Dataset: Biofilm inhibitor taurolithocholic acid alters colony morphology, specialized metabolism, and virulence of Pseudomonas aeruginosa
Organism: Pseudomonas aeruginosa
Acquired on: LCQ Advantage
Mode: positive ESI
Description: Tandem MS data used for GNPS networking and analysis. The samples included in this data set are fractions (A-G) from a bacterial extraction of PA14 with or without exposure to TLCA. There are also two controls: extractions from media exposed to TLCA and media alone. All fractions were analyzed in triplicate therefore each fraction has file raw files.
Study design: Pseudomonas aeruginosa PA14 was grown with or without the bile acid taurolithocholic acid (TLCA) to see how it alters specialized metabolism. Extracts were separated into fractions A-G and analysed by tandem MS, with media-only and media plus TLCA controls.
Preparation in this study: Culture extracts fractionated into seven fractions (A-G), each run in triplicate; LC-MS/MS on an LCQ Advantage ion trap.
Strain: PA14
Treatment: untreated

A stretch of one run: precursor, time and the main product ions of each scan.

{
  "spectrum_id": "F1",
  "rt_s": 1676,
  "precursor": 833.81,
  "peakList": {"266.71": 14, "268.69": 8, "269.93": 7, "280.80": 11, "281.82": 6, "284.63": 20, "285.67": 10, "294.41": 4, "296.82": 9, "298.39": 32, "299.50": 14, "312.57": 9, "313.43": 6, "345.47": 5, "354.76": 100, "355.75": 77, "356.72": 12, "358.70": 10, "359.53": 12, "372.61": 8, "386.44": 12, "387.45": 7, "414.78": 6, "428.99": 7, "429.68": 7, "444.35": 5, "502.65": 21, "503.60": 25, "577.56": 8, "815.52": 13, "833.58": 7}
}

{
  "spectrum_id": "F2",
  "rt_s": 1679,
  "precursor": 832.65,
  "peakList": {"266.92": 6, "280.90": 13, "282.70": 5, "284.46": 26, "298.41": 31, "312.60": 14, "340.96": 6, "354.80": 100, "355.61": 6, "358.30": 26, "372.40": 12, "385.85": 17, "386.51": 13, "414.79": 5, "428.74": 13, "502.76": 31, "576.70": 8, "814.65": 4}
}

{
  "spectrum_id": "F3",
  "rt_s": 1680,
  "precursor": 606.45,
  "peakList": {"425.69": 6, "493.45": 31, "494.13": 9, "549.53": 100, "550.20": 27, "595.07": 5, "595.98": 4}
}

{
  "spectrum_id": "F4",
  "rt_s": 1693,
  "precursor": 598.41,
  "peakList": {"297.89": 5, "298.90": 6, "305.71": 14, "354.71": 11, "361.89": 28, "362.63": 6, "410.78": 10, "417.36": 10, "418.18": 18, "418.87": 5, "484.85": 7, "485.66": 15, "540.92": 10, "541.66": 100, "578.80": 5, "579.87": 8}
}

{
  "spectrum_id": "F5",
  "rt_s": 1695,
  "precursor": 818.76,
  "peakList": {"248.73": 11, "294.78": 14, "409.25": 13, "502.68": 13, "558.83": 12, "581.26": 24, "594.63": 14, "596.91": 13, "606.26": 14, "610.70": 7, "622.40": 30, "623.25": 21, "658.85": 52, "740.25": 4, "754.69": 9, "787.41": 6, "789.69": 14, "800.23": 5, "806.05": 27, "818.58": 100}
}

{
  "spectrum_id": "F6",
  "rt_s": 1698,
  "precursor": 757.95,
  "peakList": {"238.57": 9, "266.90": 4, "280.92": 38, "282.76": 4, "297.26": 20, "298.42": 100, "312.46": 36, "340.49": 5, "343.49": 9, "357.77": 12, "358.59": 21, "370.84": 17, "428.62": 45, "460.06": 14, "502.64": 64, "535.13": 34, "562.76": 25, "668.78": 45, "732.08": 9, "757.95": 14}
}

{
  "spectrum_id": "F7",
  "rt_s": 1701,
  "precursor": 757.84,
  "peakList": {"250.87": 11, "266.78": 10, "281.09": 5, "282.66": 20, "284.75": 5, "297.32": 16, "298.33": 100, "340.40": 11, "354.62": 5, "358.44": 16, "414.41": 5, "428.74": 45, "502.91": 31, "518.31": 7, "562.60": 12, "645.10": 20, "757.98": 5}
}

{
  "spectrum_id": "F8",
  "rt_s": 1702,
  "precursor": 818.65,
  "peakList": {"493.21": 54, "504.04": 17, "504.65": 100, "563.97": 6, "590.84": 22, "596.65": 28, "621.99": 73, "634.72": 79, "652.03": 17, "707.01": 45, "743.49": 19, "750.95": 52, "754.23": 78, "772.20": 43, "818.61": 36}
}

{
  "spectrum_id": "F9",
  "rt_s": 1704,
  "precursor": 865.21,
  "peakList": {"316.75": 6, "334.11": 10, "348.24": 4, "351.81": 6, "352.50": 5, "474.91": 66, "487.86": 3, "489.95": 4, "491.05": 21, "492.13": 35, "505.11": 4, "506.19": 19, "807.87": 3, "865.09": 100}
}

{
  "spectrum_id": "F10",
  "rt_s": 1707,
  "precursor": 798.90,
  "peakList": {"412.74": 18, "522.16": 4, "534.92": 13, "603.72": 43, "764.12": 4, "798.55": 100, "799.20": 24}
}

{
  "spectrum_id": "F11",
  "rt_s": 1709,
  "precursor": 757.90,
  "peakList": {"249.65": 21, "266.58": 30, "281.00": 34, "282.00": 14, "297.73": 31, "298.56": 100, "344.67": 13, "414.73": 5, "421.31": 4, "428.61": 22, "499.28": 8, "502.63": 63, "525.20": 12, "574.58": 22, "640.72": 4, "645.22": 5, "661.97": 39, "703.31": 16, "730.64": 13, "758.14": 51}
}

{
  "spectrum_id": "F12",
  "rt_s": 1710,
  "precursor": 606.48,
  "peakList": {"493.39": 12, "494.15": 4, "549.69": 100, "550.73": 5, "606.27": 14}
}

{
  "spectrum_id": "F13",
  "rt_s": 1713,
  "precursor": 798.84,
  "peakList": {"500.99": 56, "673.82": 55, "692.54": 12, "723.84": 56, "742.61": 12, "766.89": 25, "798.98": 100}
}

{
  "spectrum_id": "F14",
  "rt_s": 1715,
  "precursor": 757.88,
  "peakList": {"264.66": 7, "266.74": 20, "280.88": 7, "282.25": 12, "297.56": 10, "298.54": 100, "299.69": 5, "326.56": 12, "354.89": 14, "358.61": 28, "372.57": 12, "414.60": 28, "428.83": 19, "502.68": 20, "598.05": 9, "626.48": 9, "707.57": 10, "728.70": 10, "742.03": 4, "757.86": 24}
}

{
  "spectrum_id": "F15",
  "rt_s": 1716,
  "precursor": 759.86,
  "peakList": {"266.59": 13, "280.84": 35, "281.86": 16, "282.67": 7, "283.58": 5, "297.26": 16, "298.44": 92, "299.53": 80, "300.42": 7, "312.27": 4, "325.08": 7, "340.30": 4, "345.29": 5, "354.74": 13, "355.80": 6, "357.71": 4, "358.49": 50, "359.49": 12, "414.70": 7, "415.78": 7, "428.87": 69, "429.69": 53, "430.88": 6, "446.17": 4, "502.64": 59, "503.73": 100, "504.63": 7, "741.36": 24, "751.76": 5, "759.87": 9}
}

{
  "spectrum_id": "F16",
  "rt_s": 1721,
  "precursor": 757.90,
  "peakList": {"266.59": 8, "280.89": 29, "282.61": 21, "294.69": 6, "296.80": 11, "298.50": 100, "326.69": 5, "355.03": 9, "358.09": 25, "428.78": 9, "476.96": 7, "490.20": 13, "502.81": 65, "562.12": 13, "613.91": 10, "654.71": 10, "687.72": 6, "756.30": 8}
}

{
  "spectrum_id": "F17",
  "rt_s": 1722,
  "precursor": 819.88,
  "peakList": {"298.36": 53, "390.07": 14, "448.04": 22, "505.09": 17, "597.01": 54, "618.73": 94, "745.44": 24, "774.86": 30, "787.67": 100, "800.31": 25, "802.03": 32, "809.05": 21}
}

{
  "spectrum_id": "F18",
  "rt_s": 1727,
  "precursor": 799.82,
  "peakList": {"370.78": 20, "426.15": 9, "561.90": 43, "603.79": 5, "640.48": 23, "668.28": 67, "679.77": 12, "742.75": 22, "786.01": 15, "788.14": 7, "799.66": 100}
}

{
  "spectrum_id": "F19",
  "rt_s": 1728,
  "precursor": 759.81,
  "peakList": {"266.70": 15, "280.91": 27, "281.91": 18, "282.70": 4, "295.83": 5, "297.04": 8, "298.50": 79, "299.44": 40, "300.32": 4, "344.58": 4, "345.40": 5, "354.71": 6, "355.59": 4, "358.48": 11, "359.71": 8, "414.65": 4, "415.59": 5, "428.72": 34, "429.72": 51, "430.79": 4, "502.67": 56, "503.71": 100, "504.58": 8, "740.70": 6, "741.74": 10}
}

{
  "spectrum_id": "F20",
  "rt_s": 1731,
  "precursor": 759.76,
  "peakList": {"266.74": 7, "280.87": 24, "281.91": 21, "283.70": 4, "285.79": 5, "298.41": 100, "299.44": 47, "342.64": 6, "354.72": 7, "355.79": 6, "357.32": 8, "358.44": 15, "359.52": 7, "414.91": 4, "428.71": 53, "429.78": 45, "460.34": 5, "502.71": 29, "503.68": 82, "504.74": 6, "519.97": 6, "632.95": 5, "741.60": 12}
}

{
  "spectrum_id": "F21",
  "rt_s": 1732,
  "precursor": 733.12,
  "peakList": {"309.76": 13, "342.27": 33, "384.22": 13, "439.83": 14, "466.27": 6, "508.76": 16, "536.83": 92, "541.15": 5, "542.24": 14, "545.84": 89, "601.76": 14, "605.12": 19, "606.09": 31, "620.80": 11, "642.82": 7, "667.34": 23, "677.54": 8, "683.28": 13, "703.68": 23, "715.00": 7, "729.34": 41, "730.18": 100, "732.87": 44, "733.49": 8}
}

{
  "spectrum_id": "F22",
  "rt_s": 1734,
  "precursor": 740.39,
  "peakList": {"462.08": 15, "495.47": 30, "518.47": 34, "538.02": 36, "548.53": 23, "666.65": 14, "672.76": 31, "723.94": 59, "740.57": 100}
}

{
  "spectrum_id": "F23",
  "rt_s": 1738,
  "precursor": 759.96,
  "peakList": {"266.95": 16, "280.92": 21, "281.95": 30, "282.74": 9, "284.59": 6, "297.58": 7, "298.47": 100, "299.47": 44, "300.38": 10, "357.32": 12, "358.52": 14, "359.27": 9, "360.54": 4, "415.64": 6, "428.01": 5, "428.77": 47, "429.71": 23, "430.70": 6, "502.71": 41, "503.71": 94, "504.61": 13, "519.65": 5, "564.22": 4, "741.44": 4}
}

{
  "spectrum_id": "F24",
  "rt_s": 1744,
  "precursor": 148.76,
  "peakList": {"58.81": 3, "72.73": 6, "84.73": 3, "116.58": 30, "120.70": 3, "129.66": 3, "134.54": 1, "148.86": 100}
}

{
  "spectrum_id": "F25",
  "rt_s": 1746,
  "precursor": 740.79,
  "peakList": {"429.48": 19, "461.00": 11, "495.01": 5, "535.30": 7, "545.81": 6, "552.87": 8, "612.88": 5, "627.62": 34, "629.18": 22, "645.36": 13, "646.02": 18, "667.10": 15, "696.12": 53, "697.43": 7, "722.03": 42, "741.05": 100}
}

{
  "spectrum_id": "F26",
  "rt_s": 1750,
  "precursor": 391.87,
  "peakList": {"112.60": 5, "148.86": 83, "166.66": 38, "259.86": 18, "260.51": 24, "278.60": 100}
}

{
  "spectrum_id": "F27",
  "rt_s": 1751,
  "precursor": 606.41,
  "peakList": {"410.34": 5, "418.86": 7, "493.54": 28, "494.23": 4, "549.58": 100, "550.20": 21, "594.94": 5}
}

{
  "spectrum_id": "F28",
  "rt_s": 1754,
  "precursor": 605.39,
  "peakList": {"362.24": 4, "409.99": 9, "410.59": 6, "418.20": 9, "425.45": 6, "493.15": 51, "549.09": 100, "549.71": 20, "594.89": 22, "605.11": 32}
}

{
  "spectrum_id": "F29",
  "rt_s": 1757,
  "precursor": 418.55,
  "peakList": {"178.99": 12, "193.63": 18, "202.43": 64, "249.60": 4, "257.04": 8, "261.75": 12, "265.44": 33, "290.50": 12, "304.56": 24, "305.18": 27, "312.03": 6, "313.33": 6, "314.21": 13, "319.67": 8, "321.05": 31, "326.68": 7, "346.67": 9, "361.75": 100, "363.81": 18, "366.52": 22, "367.89": 13, "369.15": 20, "370.00": 21, "377.18": 23, "386.82": 31, "390.17": 21, "392.53": 18, "400.24": 23, "401.50": 18, "418.47": 9}
}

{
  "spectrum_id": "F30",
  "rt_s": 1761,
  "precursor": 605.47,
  "peakList": {"306.38": 4, "410.00": 7, "418.76": 5, "493.03": 44, "549.25": 100, "594.98": 19, "595.93": 5, "605.18": 23}
}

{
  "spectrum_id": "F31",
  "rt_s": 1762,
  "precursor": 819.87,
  "peakList": {"341.04": 17, "358.89": 73, "478.55": 61, "505.41": 68, "536.57": 23, "596.86": 31, "623.56": 31, "630.58": 19, "713.09": 96, "727.39": 100, "756.08": 8, "773.30": 18, "802.30": 14, "819.66": 88}
}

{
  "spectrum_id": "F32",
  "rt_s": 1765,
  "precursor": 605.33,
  "peakList": {"362.55": 5, "410.05": 10, "418.35": 7, "425.61": 5, "493.07": 47, "549.15": 100, "594.98": 26, "605.13": 20}
}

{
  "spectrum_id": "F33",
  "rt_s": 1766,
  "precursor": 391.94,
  "peakList": {"112.44": 7, "148.86": 81, "149.86": 5, "166.65": 37, "259.48": 10, "260.43": 24, "277.83": 7, "278.66": 100, "279.75": 4}
}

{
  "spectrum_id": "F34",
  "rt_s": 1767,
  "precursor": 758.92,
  "peakList": {"266.66": 6, "280.83": 22, "282.31": 11, "297.66": 9, "298.43": 74, "299.41": 6, "342.05": 5, "354.74": 12, "358.27": 17, "414.82": 5, "428.69": 52, "502.64": 100, "503.64": 12, "740.49": 8}
}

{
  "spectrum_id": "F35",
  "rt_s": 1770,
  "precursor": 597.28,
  "peakList": {"177.55": 6, "186.50": 6, "193.84": 4, "242.25": 16, "278.86": 5, "297.10": 6, "298.45": 38, "299.16": 6, "305.99": 4, "345.95": 5, "351.30": 4, "354.00": 20, "354.65": 57, "355.32": 4, "361.72": 15, "402.07": 7, "407.74": 6, "409.22": 7, "410.33": 35, "411.02": 11, "417.34": 8, "418.15": 6, "439.99": 7, "448.40": 7, "466.75": 36, "467.79": 12, "481.73": 5, "483.02": 6, "483.89": 9, "485.08": 51, "498.42": 4, "541.25": 100, "578.89": 83, "579.89": 28, "595.41": 5, "597.37": 6}
}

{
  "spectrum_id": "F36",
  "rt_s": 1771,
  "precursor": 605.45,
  "peakList": {"362.17": 5, "410.07": 10, "418.29": 8, "425.91": 6, "493.15": 50, "549.24": 100, "594.86": 19, "605.26": 29}
}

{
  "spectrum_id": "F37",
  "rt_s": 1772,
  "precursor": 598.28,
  "peakList": {"242.55": 5, "298.29": 8, "299.09": 11, "354.41": 18, "355.33": 13, "362.04": 5, "402.55": 10, "407.78": 4, "409.33": 5, "410.80": 37, "418.27": 6, "468.86": 5, "485.34": 34, "541.48": 100, "542.14": 17, "578.83": 11, "579.99": 12, "596.19": 5, "598.19": 6}
}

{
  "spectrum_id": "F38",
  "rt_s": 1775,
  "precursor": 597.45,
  "peakList": {"186.46": 8, "242.08": 8, "242.81": 6, "297.18": 7, "298.42": 32, "299.06": 7, "305.65": 6, "353.65": 10, "354.46": 63, "355.08": 17, "361.91": 9, "372.29": 6, "401.73": 10, "408.71": 4, "409.68": 6, "410.52": 41, "417.77": 13, "448.07": 5, "466.61": 29, "467.89": 7, "483.83": 11, "484.93": 32, "485.60": 11, "541.29": 100, "578.37": 4, "579.04": 48, "580.02": 13, "594.92": 8, "595.86": 8}
}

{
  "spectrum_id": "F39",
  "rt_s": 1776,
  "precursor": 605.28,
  "peakList": {"410.07": 12, "492.98": 43, "549.18": 100, "594.94": 20, "605.14": 23}
}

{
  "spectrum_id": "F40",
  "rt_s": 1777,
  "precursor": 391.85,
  "peakList": {"148.87": 100, "166.64": 44, "259.51": 6, "260.43": 36, "278.64": 100}
}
